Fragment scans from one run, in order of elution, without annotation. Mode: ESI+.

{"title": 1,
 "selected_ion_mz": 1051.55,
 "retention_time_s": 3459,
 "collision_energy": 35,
 "x": [757.5972,920.8862],
 "height": [100,40]}

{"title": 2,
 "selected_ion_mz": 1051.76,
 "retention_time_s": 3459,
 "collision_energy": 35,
 "x": [576.3232,1028.7739,1033.1107,1034.9014,540.1051,867.7631,795.5956,1034.2875],
 "height": [100,87,84,58,52,44,42,14]}

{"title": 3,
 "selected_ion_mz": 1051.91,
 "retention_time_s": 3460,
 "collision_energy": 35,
 "x": [1033.1104,715.0526,338.1634,1034.1382,746.2626,1036.1172,461.5289,960.2240,871.1901],
 "height": [100,31,12,12,9,9,7,7,4]}

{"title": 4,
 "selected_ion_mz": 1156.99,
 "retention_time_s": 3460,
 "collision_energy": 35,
 "x": [1040.6682,1097.4347,1039.9998,1138.7799,889.1917,1039.0341,1019.1112,592.0699,1136.4396,459.9694,1121.2527,841.3154,983.9617,1102.1318,916.2628,620.9934,754.8691,742.4703,558.4385,714.6271,1060.5088,980.3884,725.4409],
 "height": [100,78,69,63,58,57,52,43,43,36,31,31,28,25,24,21,20,20,14,13,10,9,5]}

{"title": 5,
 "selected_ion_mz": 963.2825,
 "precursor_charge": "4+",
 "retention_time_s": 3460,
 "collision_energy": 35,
 "x": [1992.5105,1945.6003,1207.2959,1964.3822,1137.3707,900.3804,1986.2689,933.8863,919.4673,1999.9427,1996.7745,1207.9178,1036.7705,934.5118,1966.0120,1350.3109,1989.9104,905.7841,1987.4996,1970.1174,1195.1215,1248.3068,1039.6306,891.3864,1153.5166,1293.4098,1037.4783,1958.1586],
 "height": [100,60,48,48,47,35,32,31,29,27,26,25,24,23,20,19,19,18,18,16,13,12,11,11,10,10,9,9]}

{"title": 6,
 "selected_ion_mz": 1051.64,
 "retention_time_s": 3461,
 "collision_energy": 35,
 "x": [1027.9714,961.4987,567.3832,945.3494,1029.5383,1015.8969,1033.3839,831.5654,414.2864,988.2216],
 "height": [100,68,55,53,39,29,24,21,19,16]}

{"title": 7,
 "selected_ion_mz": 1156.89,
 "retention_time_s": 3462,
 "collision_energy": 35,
 "x": [1096.4097,1135.0970,1110.5660,712.6200,547.7017,754.9722,1139.1649,978.0101,731.0753],
 "height": [100,66,56,20,18,10,8,5,5]}

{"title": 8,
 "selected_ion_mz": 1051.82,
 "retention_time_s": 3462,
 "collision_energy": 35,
 "x": [1041.3915,999.2749,940.6620,1015.2654,1033.5133,839.7999,615.4407,878.7362],
 "height": [100,80,75,62,46,32,30,25]}

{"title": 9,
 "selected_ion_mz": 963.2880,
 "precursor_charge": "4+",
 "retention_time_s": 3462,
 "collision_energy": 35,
 "x": [1974.3907,1983.4274,1960.1210,1985.1456,1955.3141,1923.2709,1967.0729,1988.9283,1948.6863,1984.5436,1954.5754,1943.3959,1965.0544,1939.7268,1997.9716,1932.3049,797.1725,1987.1539,862.6735,934.1536,1247.7661,1206.9487,1992.9988,1136.8176,1968.2727,1986.0765,1536.4945,1993.9174],
 "height": [100,35,26,20,18,17,10,10,9,9,8,8,8,7,6,5,5,5,5,5,4,4,4,4,4,3,3,3]}

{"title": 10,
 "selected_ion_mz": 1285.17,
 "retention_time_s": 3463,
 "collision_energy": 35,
 "x": [885.7941,1245.5076,1253.8063,1202.7574,1255.1931,1238.2441,985.7668,1244.7078,1243.4991,975.9010,998.6870,1240.6294,1153.1279,1205.1636,1091.6034,686.7921,742.1613,1035.8962,1023.3429,501.2552,1021.4115,1264.7318,990.5939,1151.8008,1154.2146,1056.6604,1172.8418,484.2620],
 "height": [100,98,95,78,53,48,47,45,40,35,33,30,29,27,26,24,23,23,20,19,18,15,14,14,14,12,12,11]}

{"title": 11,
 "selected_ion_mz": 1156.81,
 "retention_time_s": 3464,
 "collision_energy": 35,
 "x": [1008.5936,975.6503,1096.6366,1020.8767,842.3683,499.2991,742.2837,718.7725,682.1536,454.4372,626.5059,922.6019,1128.8247,441.1166],
 "height": [100,96,68,62,60,57,52,49,46,43,41,23,15,10]}

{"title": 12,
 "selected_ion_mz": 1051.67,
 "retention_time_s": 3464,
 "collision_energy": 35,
 "x": [841.3411],
 "height": [100]}

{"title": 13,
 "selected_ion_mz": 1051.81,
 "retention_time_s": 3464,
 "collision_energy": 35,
 "x": [1023.8867,1001.1552,1037.0477,989.5879,1036.0709,897.1863,988.0703,1020.1818,1001.8376,1014.1174,1022.1415,868.2454,338.2136,981.9478,995.0369,1002.7799,840.8495,1034.1606],
 "height": [100,85,71,53,48,47,42,39,37,32,26,23,16,15,14,11,6,4]}

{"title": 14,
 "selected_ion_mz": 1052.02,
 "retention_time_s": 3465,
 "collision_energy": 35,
 "x": [1024.0288,974.5127,1026.7137,731.2206,998.4886,987.0889,840.4980,975.5088,1016.7678,1016.1282],
 "height": [100,58,49,42,34,33,25,13,10,6]}

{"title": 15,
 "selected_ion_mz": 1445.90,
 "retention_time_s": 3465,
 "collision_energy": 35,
 "x": [1424.7716,1406.1730,1389.8701,1238.4515,1353.8499,1287.8265,1409.0787,1151.7087,877.6969,1199.0720,997.6317,994.9825,1226.5065,1190.1675,1344.3384,936.4240,1425.8848,1343.4653,1265.1262,1242.8960,1347.4574,1115.4280,1235.4081,1196.2982,1259.6879,900.5568,753.8535,802.9144],
 "height": [100,96,74,46,44,42,41,29,20,19,19,17,16,16,15,14,14,14,13,13,11,10,9,9,8,8,7,7]}

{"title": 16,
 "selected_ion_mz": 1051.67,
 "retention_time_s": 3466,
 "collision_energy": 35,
 "x": [1002.2278,1023.7955,638.1814,1021.5955,1028.7714,937.6460,1034.8135,1033.1906],
 "height": [100,76,44,24,16,15,11,7]}

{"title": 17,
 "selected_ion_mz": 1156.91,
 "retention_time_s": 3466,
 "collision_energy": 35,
 "x": [894.1967,1030.9149,1108.0537,696.7910,466.9404,1116.9915,887.7035,713.9400,989.7041,885.8331,963.2274,392.7393],
 "height": [100,56,32,31,22,21,17,12,9,8,8,7]}

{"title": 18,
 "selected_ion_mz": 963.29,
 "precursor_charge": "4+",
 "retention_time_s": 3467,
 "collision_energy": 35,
 "x": [1992.3802,1923.6398,1953.2693,1998.0721,1926.5026,1137.1389,905.5043,1988.5393,1792.1378,1970.8011,1207.3003,1987.3254,1962.8909,933.9161,1993.7389,1327.6603,1974.4252,1844.6285,1996.0219,1979.6732,867.6805,1991.3324,1975.2052,985.0478,1966.4611,919.6530,1947.4694,1943.4163],
 "height": [100,53,44,37,25,25,24,22,17,17,17,16,15,14,14,11,10,10,10,10,9,9,8,8,8,8,8,8]}

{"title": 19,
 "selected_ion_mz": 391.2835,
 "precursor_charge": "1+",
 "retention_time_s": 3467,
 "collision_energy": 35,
 "x": [148.9580,375.1593,260.8463,166.9933,279.8558,278.8862,357.2431,374.2348,150.1049,361.1347,343.0600,127.0773,223.2823,217.1461,338.8818,177.0085,243.0578,299.1627,293.1937,210.0511,152.9052,261.9001,212.8324,167.8924,200.1361,340.9763,241.9044,135.0299],
 "height": [100,87,67,59,58,55,55,47,43,29,25,24,24,23,21,19,19,19,19,18,16,14,14,13,13,11,10,9]}

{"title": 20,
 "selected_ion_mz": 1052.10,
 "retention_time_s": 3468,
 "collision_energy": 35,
 "x": [1020.0482,1015.4521,1020.7844,1024.9594,896.5195,909.2926,939.4668,735.3250,899.1166,448.8030,840.8743,974.4586,898.4663,996.2312,585.8484,511.0762,495.9874,536.9388,875.3381,664.9547],
 "height": [100,49,38,36,34,34,31,28,27,24,22,22,17,17,16,14,12,12,11,8]}

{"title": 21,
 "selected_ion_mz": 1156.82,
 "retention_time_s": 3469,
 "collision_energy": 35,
 "x": [1084.5103,600.9701,1068.4390,1031.4177,1101.2803,949.7998,607.6510,1104.2673,1066.8545,991.6184,795.6785,742.3574,989.5901],
 "height": [100,35,29,26,25,18,16,12,8,7,6,6,6]}

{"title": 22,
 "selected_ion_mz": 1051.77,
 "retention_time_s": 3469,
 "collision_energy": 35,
 "x": [974.5922,1022.2734,1020.0500,1034.2725,986.9003,487.3152],
 "height": [100,29,23,13,6,3]}

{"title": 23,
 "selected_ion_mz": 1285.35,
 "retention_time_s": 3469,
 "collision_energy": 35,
 "x": [1176.4586,1263.9539,1245.4905,1246.7734,1196.3562,1208.6067,1067.1909,1151.7256,1189.9238,1153.2700,1085.7566,1226.6287,1246.0961,998.5127,783.1448,850.6644,1218.7784,808.4386],
 "height": [100,90,86,68,57,50,46,43,27,22,19,13,11,10,8,6,5,4]}

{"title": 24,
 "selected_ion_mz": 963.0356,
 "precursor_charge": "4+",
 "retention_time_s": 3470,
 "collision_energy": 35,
 "x": [934.2253,905.8509,1207.8420,1137.2634,900.5215,1970.7108,1207.1633,1984.5128,1151.8501,1378.6351,1997.9895,1350.3439,1920.9974,1036.7112,1945.5758,981.3208,797.4171,894.8283,918.6624,1159.3064,1951.1184,1249.1748,1959.2434,984.7269,1037.5986,1195.0378,1961.3949,1978.7421],
 "height": [100,91,83,83,54,51,48,48,45,42,41,36,34,32,32,29,26,25,25,25,23,23,22,21,21,21,21,20]}

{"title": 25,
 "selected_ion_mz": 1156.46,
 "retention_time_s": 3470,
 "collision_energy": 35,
 "x": [1123.7994,1125.5696,1118.1221,943.7083,1140.8210,647.6027,1123.1012,649.5389,1034.7816,930.3453,486.0890],
 "height": [100,98,86,65,43,32,23,22,21,12,6]}

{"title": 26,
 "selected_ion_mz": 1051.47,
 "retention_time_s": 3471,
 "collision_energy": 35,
 "x": [1012.9116,1039.5320,967.7092,977.0648,1005.1869,332.8810,493.1534,423.6743,1049.7028,953.2388],
 "height": [100,96,66,48,37,30,27,17,12,9]}

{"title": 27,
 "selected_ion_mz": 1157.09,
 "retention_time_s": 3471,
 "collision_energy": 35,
 "x": [1121.2786,1137.9453,1052.4392,641.5551,990.1768,980.5688,1089.6335,840.6550,418.6854,441.3062,1053.9457,482.2927,1014.7577,720.6816,775.7559,742.3601],
 "height": [100,70,40,32,30,22,17,16,9,9,8,8,7,7,6,6]}

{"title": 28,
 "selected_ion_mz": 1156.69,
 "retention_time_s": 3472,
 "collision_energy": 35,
 "x": [1134.2911,567.3810,779.4398,889.5459,991.6282,357.9132,1137.7664,784.4662,815.9426,1007.6620,992.7595,712.2391,555.8058],
 "height": [100,28,22,18,17,13,12,11,9,8,7,7,6]}

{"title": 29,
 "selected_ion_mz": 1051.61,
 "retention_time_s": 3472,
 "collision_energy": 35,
 "x": [1019.8402,934.9141,293.9574,499.4346,988.4504,860.9573],
 "height": [100,16,10,9,5,3]}

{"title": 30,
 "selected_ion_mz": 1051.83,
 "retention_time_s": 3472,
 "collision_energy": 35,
 "x": [1040.9817,1001.3474,738.7131,458.9612,988.0137,863.1182],
 "height": [100,33,14,11,10,6]}

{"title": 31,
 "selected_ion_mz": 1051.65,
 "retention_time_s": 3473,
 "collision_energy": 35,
 "x": [1023.9410,1001.3029,902.9705,935.2742,1003.8481,1001.9425],
 "height": [100,83,57,57,31,16]}

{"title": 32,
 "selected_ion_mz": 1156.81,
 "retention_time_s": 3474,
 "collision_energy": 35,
 "x": [1135.3301,1129.8596,1130.7306,1140.5305,1034.7180,842.4083,742.7081,1137.8882,1123.4912,875.3270],
 "height": [100,95,46,30,23,20,20,16,10,7]}

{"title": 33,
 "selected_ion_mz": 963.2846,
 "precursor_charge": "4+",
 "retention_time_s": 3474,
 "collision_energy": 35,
 "x": [1963.3141,1207.6902,1137.5771,1912.4548,862.5136,919.3203,1957.8824,1066.9814,934.0334,1933.5553,1062.9410,1036.8188,1931.4738,1207.0262,1991.6936,1952.6316,1940.7863,1349.9419,1927.3801,985.0131,1118.8225,913.4903,1980.1989,1094.7909,1767.8831,632.9191,1850.4657,1998.0250],
 "height": [100,66,44,41,40,38,36,34,33,32,31,31,30,28,28,26,24,21,20,19,18,18,18,17,17,17,16,16]}

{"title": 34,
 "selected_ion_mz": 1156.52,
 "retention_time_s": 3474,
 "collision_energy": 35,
 "x": [1119.1440,1098.0470,1099.5793,1135.4833,636.7218,1112.8105,898.3682,820.6030,1071.6250,390.2917,742.1252,682.4103,1100.4384,1056.8126,1123.6096,342.3737,1007.8436,869.4899],
 "height": [100,30,30,21,19,18,18,15,14,12,12,11,11,10,7,6,4,3]}

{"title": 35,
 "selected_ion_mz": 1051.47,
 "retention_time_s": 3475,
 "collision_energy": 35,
 "x": [981.5872,930.4088,1008.2297,696.5717,842.8151,1033.2207,684.9133,943.2073,1032.4487,577.0947],
 "height": [100,56,52,45,36,29,25,24,9,8]}

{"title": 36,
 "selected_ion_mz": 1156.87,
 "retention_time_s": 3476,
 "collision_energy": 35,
 "x": [879.6372,1120.8617,1101.5349,1107.2344,974.6500,1132.2113,1108.4941,1007.7446,1090.6367,840.9414,1128.7056,798.7971,801.8054,968.1428,693.4366,923.4543,441.1325],
 "height": [100,76,65,58,56,48,46,44,33,33,26,24,24,20,20,13,12]}

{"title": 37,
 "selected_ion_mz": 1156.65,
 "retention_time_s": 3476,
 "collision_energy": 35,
 "x": [1129.2900,1118.7146,1142.8409,1138.5248,1120.2852,1095.5470,864.9672,993.8604,840.7224,1078.7352],
 "height": [100,64,54,48,30,29,24,20,20,19]}

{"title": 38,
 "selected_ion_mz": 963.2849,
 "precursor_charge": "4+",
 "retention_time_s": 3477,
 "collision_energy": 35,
 "x": [1970.4574,1969.6595,1986.9747,1994.8387,1994.0104,1965.3575,1207.0681,1054.8774,933.8206,1999.1130,1967.0236,1981.0764,905.6937,1937.9480,899.9826,797.4453,903.4136,1936.6195,1912.5294,1973.3630,1094.9902,1349.9619,1378.3317,697.3908,1137.3445,1829.3367,1195.9181,1979.8376],
 "height": [100,46,41,37,15,14,14,10,9,9,7,7,7,6,5,5,5,5,5,5,5,5,4,4,4,4,4,4]}

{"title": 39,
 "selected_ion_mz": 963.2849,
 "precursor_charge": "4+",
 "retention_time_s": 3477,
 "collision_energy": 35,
 "x": [934.1602,1036.9822,1997.6205,900.5247,1137.2499,1207.5297,1979.9799,1998.2928,919.4394,1838.7479,1955.1277,1991.8923,1749.7164,1151.8826,891.5110,1981.2609,1973.7297,1195.3638,1986.4877,862.7633,1954.3025,742.6100,1094.8153,905.9697,1977.2362,1993.5364,1990.9020,1929.7467],
 "height": [100,74,64,63,61,53,49,45,38,29,27,23,20,19,18,18,17,15,15,15,15,14,14,14,13,12,11,10]}

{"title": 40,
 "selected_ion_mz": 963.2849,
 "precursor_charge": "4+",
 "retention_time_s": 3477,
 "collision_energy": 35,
 "x": [933.9381,1207.2802,1981.7716,1900.1483,1944.0076,919.4698,1036.8290,1137.3843,900.3680,1723.9347,1999.1871,1997.7941,1957.8524,1901.7133,1937.8250,1929.2732,1195.1072,1915.2737,1956.3561,1976.2142,1952.2401,1093.8597,1917.0809,905.8763,1034.6940,1293.4962,938.5781,877.0079],
 "height": [100,98,85,84,77,76,70,53,53,49,45,35,34,34,32,31,30,29,29,25,23,22,22,22,20,19,19,19]}

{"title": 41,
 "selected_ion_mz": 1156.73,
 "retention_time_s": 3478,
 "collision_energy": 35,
 "x": [1132.2622,1135.2893,927.7719,1133.5037,1094.4775,742.5339,1141.8618],
 "height": [100,67,9,7,7,5,4]}

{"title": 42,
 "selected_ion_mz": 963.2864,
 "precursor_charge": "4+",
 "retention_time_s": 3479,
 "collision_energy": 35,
 "x": [1997.1653,1968.3759,1207.3813,1137.4341,933.9235,1880.9010,905.7590,1993.8777,1036.9867,1934.7609,1985.4581,1121.0269,919.5717,1699.5043,1195.8184,1151.7766,1995.2582,1990.2346,1858.0956,985.4358,1980.4713,871.5986,1378.2787,1860.6418,1975.6683,1056.2599,899.7791,1138.3967],
 "height": [100,29,17,14,13,8,7,7,7,6,6,6,5,5,5,5,5,5,4,4,4,4,4,4,4,4,3,3]}

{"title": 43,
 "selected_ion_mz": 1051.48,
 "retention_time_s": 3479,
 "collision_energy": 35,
 "x": [851.0446,982.3735,954.8593,769.1278,989.9468,668.4506,962.7614,1032.8903,325.7064],
 "height": [100,88,84,78,77,63,48,43,36]}

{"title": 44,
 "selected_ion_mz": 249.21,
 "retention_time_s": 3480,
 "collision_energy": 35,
 "x": [172.9585,114.8975,231.0960,116.8959,175.0062,221.0329,100.9991,236.8644,202.9151,132.9810,165.0273,191.1644,135.1069,182.9541,193.0978,167.0694],
 "height": [100,25,16,15,12,7,5,4,4,4,3,2,2,1,1,1]}

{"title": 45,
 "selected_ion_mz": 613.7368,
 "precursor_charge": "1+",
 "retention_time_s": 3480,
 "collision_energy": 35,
 "x": [497.6783,560.2004,595.7375,342.2520,603.8449,434.0837,238.0744,397.3661,439.3906,507.7098,307.0474,399.7355,466.9714,596.3527,549.9669,607.6235,355.3099,417.1778,516.1179,578.0419,595.0632,453.2214,593.1213,534.6962,351.3182,316.8732,567.0692,567.8865],
 "height": [100,92,69,48,46,42,36,36,36,34,33,31,30,29,24,22,21,21,18,18,18,18,16,16,15,15,12,8]}

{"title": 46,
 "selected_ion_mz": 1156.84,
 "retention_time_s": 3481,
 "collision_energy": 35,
 "x": [1070.0627,1106.7629,548.9601,1084.0414,1093.8237,421.2654,1035.1067,827.0392,577.0957,553.0845,818.8115,1118.6277],
 "height": [100,66,64,61,26,20,20,19,17,15,13,7]}

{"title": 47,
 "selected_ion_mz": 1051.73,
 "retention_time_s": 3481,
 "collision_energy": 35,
 "x": [918.3383,923.4066,972.4136,742.2653,818.0016],
 "height": [100,20,18,11,9]}

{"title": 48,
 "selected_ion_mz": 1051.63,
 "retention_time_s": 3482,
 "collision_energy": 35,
 "x": [1018.2600,1000.4724,840.7003,742.7573,1006.9281,1005.5555,900.1083],
 "height": [100,67,64,49,28,23,19]}

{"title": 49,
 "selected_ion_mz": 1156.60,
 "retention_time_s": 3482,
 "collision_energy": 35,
 "x": [1119.2305,748.5577,1138.8645,1077.5919,987.4901,848.0717,1024.7676,1107.9875,840.3961,865.3579,891.5465,513.2883,894.0928,887.4578,1122.9187],
 "height": [100,52,45,39,38,32,28,23,17,14,12,12,10,10,7]}

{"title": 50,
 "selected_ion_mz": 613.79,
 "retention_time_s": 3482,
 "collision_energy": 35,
 "x": [577.4005,568.8452,318.1251,507.2844,555.4739,309.2713,559.5392,515.0018,572.6423,556.9941,438.5278,427.3204,575.0656,594.3039,505.4166,571.7630,596.0917,581.6220,544.4045],
 "height": [100,81,79,77,72,68,61,47,47,45,40,38,33,31,31,23,23,23,23]}

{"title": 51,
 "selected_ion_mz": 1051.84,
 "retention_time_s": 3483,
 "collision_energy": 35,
 "x": [505.1530,714.5350,840.4165,597.0284,1033.2509,800.8708],
 "height": [100,95,61,34,28,26]}

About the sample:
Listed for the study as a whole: food metagenome, blank sample
Acquired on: LTQ-FT (Thermo Fisher Scientific)
Run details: food: Yogurt; organism: food metagenome
Data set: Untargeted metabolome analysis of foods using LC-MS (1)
